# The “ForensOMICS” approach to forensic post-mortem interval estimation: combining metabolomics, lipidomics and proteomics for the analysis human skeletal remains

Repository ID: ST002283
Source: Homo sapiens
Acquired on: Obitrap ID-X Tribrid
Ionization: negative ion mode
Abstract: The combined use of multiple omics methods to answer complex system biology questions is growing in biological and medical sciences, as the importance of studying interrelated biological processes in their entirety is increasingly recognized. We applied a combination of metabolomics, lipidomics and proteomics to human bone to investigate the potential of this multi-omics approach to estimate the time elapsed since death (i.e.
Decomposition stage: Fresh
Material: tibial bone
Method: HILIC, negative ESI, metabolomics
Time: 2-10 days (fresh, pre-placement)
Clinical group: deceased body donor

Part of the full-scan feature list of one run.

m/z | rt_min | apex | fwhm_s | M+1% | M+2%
957.438 | 1.59 | 5.0e4 | 4 | - | -
1071.525 | 1.59 | 4.7e4 | 2 | - | -
473.290 | 1.60 | 8.9e4 | 8 | - | -
1057.494 | 1.60 | 8.9e4 | 2 | - | -
414.118 | 1.60 | 7.0e4 | 3 | - | -
881.411 | 1.60 | 6.8e4 | 5 | - | -
945.438 | 1.60 | 6.3e4 | 4 | - | -
734.347 | 1.60 | 4.4e4 | 5 | - | -
695.297 | 1.61 | 9.0e4 | 3 | - | -
512.159 | 1.61 | 7.6e4 | 2 | - | -
851.427 | 1.61 | 6.9e4 | 6 | - | -
994.462 | 1.61 | 5.9e4 | 5 | - | -
455.188 | 1.61 | 5.4e4 | 4 | - | -
610.243 | 1.62 | 2.1e5 | 2 | - | -
661.243 | 1.62 | 1.8e5 | 4 | - | -
455.100 | 1.62 | 1.4e5 | 2 | - | -
613.300 | 1.62 | 1.4e5 | 8 | - | -
555.202 | 1.62 | 1.2e5 | 3 | - | -
879.421 | 1.62 | 1.1e5 | 4 | - | -
793.385 | 1.62 | 8.8e4 | 2 | - | -
709.312 | 1.62 | 8.7e4 | 3 | - | -
493.358 | 1.62 | 7.9e4 | 3 | - | -
669.319 | 1.62 | 7.8e4 | 8 | - | -
795.404 | 1.62 | 7.7e4 | 5 | - | -
821.379 | 1.62 | 6.9e4 | 4 | - | -
1008.508 | 1.62 | 6.6e4 | 5 | - | -
831.402 | 1.62 | 4.7e4 | 3 | - | -
638.275 | 1.63 | 1.9e5 | 4 | - | -
835.395 | 1.63 | 1.9e5 | 3 | 64 | -
387.112 | 1.63 | 1.8e5 | 4 | - | -
421.297 | 1.63 | 1.5e5 | 4 | - | -
710.312 | 1.63 | 1.5e5 | 7 | - | -
665.290 | 1.63 | 1.3e5 | 4 | - | -
624.259 | 1.63 | 1.3e5 | 3 | - | -
697.313 | 1.63 | 1.3e5 | 3 | - | -
525.192 | 1.63 | 1.2e5 | 2 | - | -
640.254 | 1.63 | 1.1e5 | 4 | - | -
569.217 | 1.63 | 1.1e5 | 4 | - | -
636.259 | 1.63 | 1.1e5 | 3 | - | -
553.186 | 1.63 | 1.1e5 | 3 | - | -
548.018 | 1.63 | 1.1e5 | 4 | - | -
498.943 | 1.63 | 1.1e5 | 3 | - | -
723.328 | 1.63 | 1.0e5 | 5 | - | -
756.318 | 1.63 | 1.0e5 | 6 | - | -
513.193 | 1.63 | 9.5e4 | 5 | - | -
652.253 | 1.63 | 9.4e4 | 2 | - | -
816.388 | 1.63 | 8.5e4 | 5 | - | -
651.310 | 1.63 | 8.3e4 | 7 | - | -
611.226 | 1.63 | 8.1e4 | 2 | - | -
764.357 | 1.63 | 7.8e4 | 4 | - | -
470.148 | 1.63 | 7.6e4 | 2 | - | -
681.282 | 1.63 | 7.6e4 | 4 | - | -
693.317 | 1.63 | 6.6e4 | 4 | - | -
726.344 | 1.63 | 6.1e4 | 5 | - | -
683.336 | 1.63 | 6.0e4 | 4 | - | -
848.385 | 1.63 | 5.8e4 | 5 | - | -
944.448 | 1.63 | 5.6e4 | 8 | - | -
541.223 | 1.64 | 2.5e5 | 4 | - | -
524.195 | 1.64 | 2.4e5 | 4 | - | -
484.164 | 1.64 | 2.4e5 | 2 | - | -
498.180 | 1.64 | 2.4e5 | 3 | - | -
791.369 | 1.64 | 2.3e5 | 4 | 41 | -
468.169 | 1.64 | 2.3e5 | 3 | - | -
583.231 | 1.64 | 2.3e5 | 3 | - | -
695.242 | 1.64 | 2.2e5 | 4 | 49 | -
615.264 | 1.64 | 2.1e5 | 3 | - | -
597.248 | 1.64 | 2.0e5 | 2 | - | -
581.217 | 1.64 | 2.0e5 | 4 | - | -
518.224 | 1.64 | 1.9e5 | 6 | - | -
640.291 | 1.64 | 1.6e5 | 4 | 56 | -
509.234 | 1.64 | 1.6e5 | 6 | - | -
513.229 | 1.64 | 1.5e5 | 6 | - | -
496.164 | 1.64 | 1.5e5 | 3 | - | -
383.117 | 1.64 | 1.5e5 | 4 | - | -
612.259 | 1.64 | 1.5e5 | 2 | - | -
540.190 | 1.64 | 1.4e5 | 3 | - | -
569.254 | 1.64 | 1.4e5 | 4 | - | -
667.305 | 1.64 | 1.4e5 | 7 | - | -
527.209 | 1.64 | 1.4e5 | 4 | - | -
428.176 | 1.64 | 1.4e5 | 4 | - | -
565.221 | 1.64 | 1.4e5 | 2 | - | -
695.333 | 1.64 | 1.4e5 | 5 | - | -
582.250 | 1.64 | 1.3e5 | 4 | - | -
549.165 | 1.64 | 1.3e5 | 6 | - | -
526.174 | 1.64 | 1.3e5 | 3 | - | -
454.154 | 1.64 | 1.3e5 | 3 | - | -
399.112 | 1.64 | 1.3e5 | 2 | - | -
736.363 | 1.64 | 1.3e5 | 7 | - | -
568.271 | 1.64 | 1.3e5 | 7 | - | -
595.232 | 1.64 | 1.2e5 | 4 | - | -
580.272 | 1.64 | 1.2e5 | 4 | - | -
415.232 | 1.64 | 1.2e5 | 5 | - | -
667.340 | 1.64 | 1.2e5 | 8 | - | -
365.195 | 1.64 | 1.2e5 | 6 | - | -
658.397 | 1.64 | 1.2e5 | 5 | - | -
368.156 | 1.64 | 1.2e5 | 6 | - | -
443.137 | 1.64 | 1.1e5 | 2 | - | -
507.219 | 1.64 | 1.1e5 | 4 | - | -
624.297 | 1.64 | 1.1e5 | 6 | - | -
825.411 | 1.64 | 1.1e5 | 4 | - | -
653.325 | 1.64 | 1.1e5 | 7 | - | -
458.186 | 1.64 | 1.1e5 | 4 | - | -
606.287 | 1.64 | 1.1e5 | 6 | - | -
607.232 | 1.64 | 1.1e5 | 3 | - | -
654.306 | 1.64 | 1.0e5 | 4 | - | -
410.166 | 1.64 | 1.0e5 | 5 | - | -
566.256 | 1.64 | 1.0e5 | 6 | - | -
457.204 | 1.64 | 9.9e4 | 6 | - | -
754.370 | 1.64 | 9.9e4 | 5 | - | -
626.275 | 1.64 | 9.7e4 | 3 | - | -
554.258 | 1.64 | 9.4e4 | 6 | - | -
653.289 | 1.64 | 9.4e4 | 4 | - | -
567.200 | 1.64 | 9.4e4 | 5 | - | -
609.249 | 1.64 | 9.3e4 | 4 | - | -
525.302 | 1.64 | 9.3e4 | 14 | - | -
609.298 | 1.64 | 9.2e4 | 3 | - | -
752.357 | 1.64 | 9.1e4 | 6 | - | -
571.236 | 1.64 | 9.1e4 | 3 | - | -
641.324 | 1.64 | 8.9e4 | 9 | - | -
512.250 | 1.64 | 8.8e4 | 5 | - | -
611.313 | 1.64 | 8.5e4 | 4 | - | -
583.345 | 1.64 | 8.1e4 | 3 | - | -
600.298 | 1.64 | 7.8e4 | 4 | - | -
481.204 | 1.64 | 7.8e4 | 4 | - | -
608.259 | 1.64 | 7.7e4 | 5 | - | -
720.367 | 1.64 | 7.7e4 | 4 | - | -
411.112 | 1.64 | 7.6e4 | 2 | - | -
663.346 | 1.64 | 7.3e4 | 7 | - | -
806.367 | 1.64 | 7.3e4 | 4 | - | -
889.406 | 1.64 | 7.2e4 | 5 | - | -
501.360 | 1.64 | 7.0e4 | 2 | - | -
420.989 | 1.64 | 7.0e4 | 4 | - | -
645.246 | 1.64 | 6.9e4 | 3 | - | -
524.159 | 1.64 | 6.5e4 | 3 | - | -
552.241 | 1.64 | 5.8e4 | 4 | - | -
538.175 | 1.64 | 5.8e4 | 2 | - | -
797.380 | 1.64 | 5.2e4 | 4 | - | -
496.201 | 1.65 | 2.4e5 | 3 | 30 | -
399.148 | 1.65 | 2.4e5 | 4 | - | -
745.238 | 1.65 | 2.4e5 | 4 | - | -
427.143 | 1.65 | 2.3e5 | 4 | - | -
470.185 | 1.65 | 2.2e5 | 4 | - | -
497.235 | 1.65 | 2.2e5 | 6 | - | -
512.196 | 1.65 | 2.1e5 | 4 | - | -
411.148 | 1.65 | 2.0e5 | 4 | - | -
439.193 | 1.65 | 2.0e5 | 4 | - | -
442.192 | 1.65 | 1.9e5 | 5 | - | -
490.229 | 1.65 | 1.9e5 | 6 | - | -
439.143 | 1.65 | 1.8e5 | 4 | - | -
441.210 | 1.65 | 1.8e5 | 6 | - | -
555.238 | 1.65 | 1.7e5 | 3 | - | -
527.245 | 1.65 | 1.6e5 | 5 | 40 | -
469.153 | 1.65 | 1.6e5 | 4 | - | -
471.220 | 1.65 | 1.6e5 | 4 | - | -
483.219 | 1.65 | 1.5e5 | 6 | - | -
526.210 | 1.65 | 1.5e5 | 4 | - | -
539.245 | 1.65 | 1.5e5 | 5 | - | -
465.209 | 1.65 | 1.5e5 | 5 | - | -
583.270 | 1.65 | 1.5e5 | 2 | - | -
596.267 | 1.65 | 1.5e5 | 4 | - | -
457.153 | 1.65 | 1.5e5 | 3 | - | -
570.287 | 1.65 | 1.4e5 | 5 | - | -
584.302 | 1.65 | 1.4e5 | 9 | - | -
573.362 | 1.65 | 1.3e5 | 5 | - | -
453.245 | 1.65 | 1.3e5 | 5 | - | -
397.132 | 1.65 | 1.3e5 | 4 | - | -
525.229 | 1.65 | 1.3e5 | 7 | - | -
610.282 | 1.65 | 1.2e5 | 5 | - | -
523.213 | 1.65 | 1.2e5 | 2 | - | -
547.251 | 1.65 | 1.2e5 | 8 | - | -
515.245 | 1.65 | 1.2e5 | 4 | - | -
524.247 | 1.65 | 1.1e5 | 4 | - | -
438.197 | 1.65 | 1.1e5 | 7 | - | -
453.209 | 1.65 | 1.1e5 | 6 | - | -
639.309 | 1.65 | 1.1e5 | 6 | - | -
499.214 | 1.65 | 1.1e5 | 3 | - | -
623.314 | 1.65 | 1.1e5 | 5 | - | -
738.379 | 1.65 | 1.0e5 | 6 | - | -
354.177 | 1.65 | 1.0e5 | 7 | - | -
498.217 | 1.65 | 9.8e4 | 4 | - | -
709.356 | 1.65 | 9.8e4 | 9 | - | -
394.172 | 1.65 | 9.8e4 | 4 | - | -
724.362 | 1.65 | 9.7e4 | 8 | - | -
471.168 | 1.65 | 9.7e4 | 3 | - | -
637.294 | 1.65 | 9.4e4 | 5 | - | -
385.221 | 1.65 | 9.3e4 | 5 | - | -
526.263 | 1.65 | 9.3e4 | 5 | - | -
538.211 | 1.65 | 9.2e4 | 4 | - | -
682.351 | 1.65 | 8.7e4 | 7 | - | -
551.243 | 1.65 | 8.2e4 | 4 | - | -
814.372 | 1.65 | 7.8e4 | 5 | - | -
697.351 | 1.65 | 7.7e4 | 6 | - | -
740.358 | 1.65 | 7.3e4 | 5 | - | -
621.298 | 1.65 | 7.2e4 | 4 | - | -
677.325 | 1.65 | 7.1e4 | 7 | - | -
451.230 | 1.65 | 6.8e4 | 2 | - | -
472.202 | 1.65 | 6.8e4 | 5 | - | -
372.101 | 1.65 | 6.2e4 | 2 | - | -
370.172 | 1.66 | 1.9e5 | 5 | - | -
635.328 | 1.66 | 1.8e5 | 7 | - | -
